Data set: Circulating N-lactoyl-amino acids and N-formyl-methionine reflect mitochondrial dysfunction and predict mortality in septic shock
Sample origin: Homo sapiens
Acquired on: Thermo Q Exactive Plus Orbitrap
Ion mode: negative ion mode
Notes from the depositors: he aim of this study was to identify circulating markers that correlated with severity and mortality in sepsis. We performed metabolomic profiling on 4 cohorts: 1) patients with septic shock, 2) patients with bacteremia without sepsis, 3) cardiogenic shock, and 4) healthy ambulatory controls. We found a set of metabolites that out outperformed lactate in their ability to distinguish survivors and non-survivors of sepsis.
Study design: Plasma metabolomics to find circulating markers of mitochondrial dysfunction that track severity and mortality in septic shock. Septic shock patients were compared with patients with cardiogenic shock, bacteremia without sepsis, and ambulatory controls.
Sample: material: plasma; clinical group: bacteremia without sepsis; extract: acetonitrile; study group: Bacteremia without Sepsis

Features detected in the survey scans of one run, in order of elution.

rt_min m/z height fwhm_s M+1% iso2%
6.71 166.509 2.7e5 6 - -
6.71 248.973 2.4e5 56 - -
6.71 255.233 2.1e5 170 - -
6.71 229.083 1.7e5 6 - -
6.71 116.035 1.5e5 8 - -
6.71 215.010 1.5e5 319 - -
6.71 146.025 1.4e5 14 - -
6.71 174.041 1.3e5 8 - -
6.73 721.067 9.8e5 5 - -
6.73 288.395 5.9e5 9 - -
6.73 337.021 2.8e5 5 - -
6.73 105.047 1.1e5 9 - -
6.75 369.060 4.8e5 8 - -
6.75 305.099 4.0e5 5 - -
6.77 348.105 2.4e5 7 - -
6.77 973.140 1.1e5 7 - -
6.77 397.079 9.9e4 6 - -
6.77 199.170 6.5e4 52 - -
6.79 205.035 6.9e5 13 8 -
6.79 391.009 3.3e5 8 16 -
6.79 935.194 2.4e5 14 - -
6.79 96.009 1.4e5 237 - -
6.79 237.007 1.0e5 5 - -
6.79 314.054 9.4e4 17 - -
6.79 175.025 8.4e4 21 - -
6.79 149.009 7.3e4 6 - -
6.79 127.001 5.5e4 62 - -
6.79 102.056 4.7e4 14 - -
6.79 116.983 4.3e4 9 - -
6.81 101.061 9.4e5 30 - -
6.81 156.991 7.2e5 82 - -
6.81 272.071 2.2e5 12 - -
6.81 121.029 1.8e5 55 - -
6.81 219.014 1.6e5 7 - -
6.81 209.030 1.1e5 30 - -
6.81 98.956 8.3e4 13 - -
6.81 141.011 5.2e4 24 - -
6.83 96.970 4.9e5 8 - -
6.83 191.013 4.1e5 20 - -
6.83 307.078 3.2e5 5 - -
6.83 91.030 2.5e5 31 - -
6.83 235.046 1.4e5 7 - -
6.83 627.138 1.4e5 21 29 -
6.83 116.072 1.0e5 225 - -
6.83 190.931 1.0e5 12 - -
6.83 145.014 8.9e4 9 - -
6.83 122.022 7.1e4 30 - -
6.83 266.088 6.6e4 5 - -
6.83 158.989 5.8e4 84 - -
6.83 181.045 4.9e4 11 - -
6.83 223.082 3.8e4 51 - -
6.85 305.063 3.1e5 6 - -
6.85 147.030 2.5e5 7 - -
6.85 636.085 1.8e5 9 27 -
6.85 665.085 1.4e5 21 - -
6.85 337.041 7.3e4 8 - -
6.85 372.970 6.8e4 9 - -
6.85 158.993 6.6e4 7 - -
6.87 294.993 4.5e5 21 10 -
6.87 221.067 9.4e4 149 - -
6.87 411.032 8.5e4 15 - -
6.87 401.069 7.5e4 7 - -
6.87 185.076 6.0e4 101 - -
6.87 114.936 5.2e4 7 - -
6.87 368.985 4.5e4 34 - -
6.89 87.009 4.6e5 7 - -
6.89 433.014 2.1e5 26 - -
6.89 224.073 1.2e5 5 - -
6.89 115.004 1.0e5 67 - -
6.89 74.025 9.3e4 423 - -
6.89 250.987 7.3e4 20 - -
6.89 703.035 6.5e4 19 - -
6.89 92.975 4.6e4 459 - -
6.89 171.139 3.8e4 226 - -
6.91 73.030 5.4e5 5 - -
6.91 88.988 3.2e5 11 - -
6.91 85.030 3.0e5 15 - -
6.91 191.039 5.9e4 15 - -
6.91 658.068 5.4e4 21 - -
6.91 725.017 4.8e4 13 - -
6.93 193.024 8.1e5 25 7 -
6.93 147.030 5.1e5 8 6 -
6.93 335.047 5.1e5 35 15 -
6.93 129.019 4.7e5 10 - -
6.93 191.008 1.4e5 28 - -
6.93 293.997 1.4e5 18 - -
6.93 191.006 8.3e4 20 - -
6.93 687.068 7.4e4 20 - -
6.93 649.120 6.7e4 19 - -
6.93 261.073 6.5e4 28 - -
6.93 141.023 5.1e4 12 - -
6.93 671.102 5.0e4 17 - -
6.93 674.034 4.0e4 14 - -
6.95 196.976 2.3e5 7 - -
6.95 191.108 1.5e5 6 - -
6.95 291.249 1.1e5 10 - -
6.95 143.108 7.4e4 204 - -
6.95 290.914 5.9e4 7 - -
6.95 99.926 5.1e4 79 - -
6.95 161.009 4.9e4 21 - -
